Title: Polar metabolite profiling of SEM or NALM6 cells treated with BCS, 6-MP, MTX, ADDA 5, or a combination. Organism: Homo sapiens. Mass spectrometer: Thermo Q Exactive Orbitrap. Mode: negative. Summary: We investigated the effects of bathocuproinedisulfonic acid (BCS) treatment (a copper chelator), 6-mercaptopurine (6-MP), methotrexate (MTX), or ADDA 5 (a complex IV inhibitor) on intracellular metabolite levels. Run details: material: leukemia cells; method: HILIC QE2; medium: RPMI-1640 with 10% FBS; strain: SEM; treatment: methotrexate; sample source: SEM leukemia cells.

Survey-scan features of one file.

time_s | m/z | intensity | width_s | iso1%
231 | 106.997 | 1.7e6 | 9 | -
231 | 75.009 | 5.0e5 | 26 | -
231 | 187.961 | 4.5e5 | 17 | -
231 | 99.020 | 2.2e5 | 6 | -
232 | 261.220 | 2.7e5 | 7 | -
232 | 199.991 | 5.7e5 | 7 | -
232 | 109.985 | 5.5e5 | 14 | -
232 | 144.960 | 5.2e5 | 12 | -
232 | 260.923 | 4.0e5 | 7 | -
232 | 230.995 | 3.8e5 | 9 | -
232 | 259.964 | 3.2e5 | 7 | -
232 | 82.984 | 2.3e5 | 6 | -
234 | 170.959 | 2.3e6 | 33 | -
234 | 114.970 | 1.9e6 | 28 | -
234 | 395.175 | 1.9e6 | 12 | -
234 | 123.058 | 1.8e6 | 42 | -
234 | 261.958 | 1.4e6 | 16 | -
234 | 258.999 | 9.3e5 | 5 | -
234 | 139.965 | 9.2e5 | 16 | -
234 | 394.923 | 9.0e5 | 7 | -
234 | 152.985 | 8.4e5 | 10 | -
234 | 168.967 | 7.5e5 | 7 | -
234 | 148.053 | 7.4e5 | 7 | -
234 | 275.013 | 6.5e5 | 8 | -
234 | 81.976 | 5.9e5 | 9 | -
234 | 290.957 | 5.7e5 | 17 | -
234 | 243.991 | 5.7e5 | 7 | -
234 | 139.031 | 5.6e5 | 9 | -
234 | 138.981 | 5.5e5 | 6 | -
234 | 395.015 | 5.3e5 | 6 | -
234 | 416.948 | 5.3e5 | 10 | -
234 | 258.016 | 5.3e5 | 7 | -
234 | 244.007 | 5.0e5 | 6 | -
234 | 139.024 | 4.9e5 | 14 | -
234 | 125.999 | 4.8e5 | 17 | -
234 | 227.012 | 4.4e5 | 3 | -
234 | 121.031 | 4.3e5 | 6 | -
234 | 310.987 | 4.1e5 | 6 | -
234 | 186.966 | 4.1e5 | 7 | -
234 | 293.953 | 4.0e5 | 14 | -
234 | 427.175 | 3.9e5 | 9 | -
234 | 153.948 | 3.4e5 | 6 | -
234 | 260.096 | 3.4e5 | 8 | -
234 | 230.080 | 3.4e5 | 11 | -
234 | 383.951 | 3.3e5 | 16 | -
234 | 626.953 | 2.9e5 | 16 | -
234 | 242.177 | 2.8e5 | 19 | -
235 | 153.990 | 1.1e6 | 14 | -
235 | 145.053 | 8.1e5 | 6 | -
235 | 212.966 | 5.9e5 | 6 | -
235 | 200.984 | 5.5e5 | 7 | -
235 | 109.989 | 4.2e5 | 6 | -
235 | 143.968 | 3.4e5 | 6 | -
235 | 259.868 | 2.9e5 | 7 | -
236 | 364.992 | 9.8e5 | 12 | -
237 | 136.005 | 2.2e6 | 30 | -
237 | 92.014 | 1.2e6 | 9 | -
237 | 185.961 | 1.1e6 | 16 | -
237 | 230.947 | 1.1e6 | 16 | -
237 | 152.984 | 8.8e5 | 10 | -
237 | 153.008 | 8.8e5 | 29 | -
237 | 277.996 | 8.1e5 | 9 | -
237 | 215.988 | 4.9e5 | 6 | -
237 | 123.016 | 4.7e5 | 6 | -
237 | 95.014 | 4.6e5 | 14 | -
237 | 176.018 | 4.2e5 | 7 | -
237 | 126.987 | 4.0e5 | 19 | -
238 | 257.868 | 2.1e6 | 6 | -
238 | 139.987 | 8.8e5 | 13 | -
238 | 154.997 | 8.6e5 | 16 | -
238 | 184.024 | 6.7e5 | 13 | -
238 | 176.985 | 6.5e5 | 9 | -
238 | 258.021 | 5.8e5 | 7 | -
238 | 108.977 | 5.5e5 | 20 | -
238 | 258.029 | 5.4e5 | 9 | -
238 | 222.983 | 5.4e5 | 9 | -
238 | 138.944 | 4.9e5 | 9 | -
238 | 230.963 | 4.8e5 | 13 | -
238 | 380.986 | 4.4e5 | 4 | -
238 | 272.002 | 3.0e5 | 12 | -
240 | 226.008 | 2.2e6 | 11 | -
240 | 167.006 | 1.8e6 | 7 | -
240 | 207.983 | 9.6e5 | 10 | -
240 | 258.024 | 6.9e5 | 7 | -
240 | 153.041 | 6.8e5 | 9 | -
240 | 108.996 | 6.7e5 | 20 | -
240 | 113.962 | 6.5e5 | 25 | -
240 | 179.997 | 6.4e5 | 14 | -
240 | 198.987 | 6.2e5 | 13 | -
240 | 175.487 | 6.1e5 | 10 | -
240 | 184.980 | 5.4e5 | 9 | -
240 | 244.007 | 5.0e5 | 10 | -
240 | 180.989 | 4.4e5 | 6 | -
240 | 96.009 | 4.3e5 | 6 | -
241 | 475.002 | 5.8e5 | 9 | -
241 | 136.053 | 9.1e5 | 9 | -
241 | 98.025 | 7.0e5 | 9 | -
241 | 131.038 | 6.5e5 | 10 | -
241 | 352.981 | 6.3e5 | 10 | -
241 | 185.988 | 4.8e5 | 10 | -
